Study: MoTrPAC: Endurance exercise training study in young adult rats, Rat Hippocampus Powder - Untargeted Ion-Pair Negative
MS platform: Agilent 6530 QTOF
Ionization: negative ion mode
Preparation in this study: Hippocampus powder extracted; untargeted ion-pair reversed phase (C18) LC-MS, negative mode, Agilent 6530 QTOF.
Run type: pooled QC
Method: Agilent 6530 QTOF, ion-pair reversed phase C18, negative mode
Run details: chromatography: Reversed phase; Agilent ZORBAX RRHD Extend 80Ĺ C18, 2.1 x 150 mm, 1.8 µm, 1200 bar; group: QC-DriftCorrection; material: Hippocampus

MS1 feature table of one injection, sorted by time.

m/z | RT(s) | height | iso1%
618.915 | 9 | 9.3e2 | -
490.938 | 15 | 9.7e2 | -
310.204 | 18 | 2.1e3 | -
638.970 | 19 | 9.5e2 | -
518.951 | 19 | 9.2e2 | -
610.903 | 24 | 9.8e2 | -
554.972 | 27 | 9.0e2 | -
434.948 | 27 | 8.8e2 | -
966.000 | 29 | 4.2e3 | 34
1062.021 | 29 | 3.1e3 | 30
1155.980 | 29 | 2.4e3 | -
805.985 | 29 | 2.1e3 | -
1079.938 | 29 | 1.3e3 | -
1157.976 | 29 | 1.2e3 | -
1051.952 | 29 | 9.0e2 | -
618.919 | 30 | 9.0e2 | -
552.885 | 31 | 9.3e2 | -
682.948 | 32 | 8.8e2 | -
680.960 | 33 | 1.0e3 | -
732.931 | 33 | 9.8e2 | -
632.953 | 35 | 1.0e3 | -
608.911 | 36 | 8.7e2 | -
734.905 | 37 | 1.0e3 | -
540.967 | 37 | 9.7e2 | -
540.974 | 39 | 8.8e2 | -
574.956 | 40 | 1.1e3 | -
658.944 | 41 | 9.3e2 | -
616.923 | 42 | 1.4e3 | -
434.951 | 44 | 1.1e3 | -
592.934 | 44 | 8.6e2 | -
714.954 | 45 | 8.7e2 | -
217.003 | 46 | 1.5e3 | -
416.980 | 49 | 9.3e2 | -
692.920 | 49 | 8.7e2 | -
474.967 | 50 | 1.3e3 | -
558.963 | 51 | 1.1e3 | -
740.939 | 51 | 1.0e3 | -
116.929 | 55 | 1.7e3 | -
540.970 | 55 | 9.9e2 | -
532.918 | 56 | 1.1e3 | -
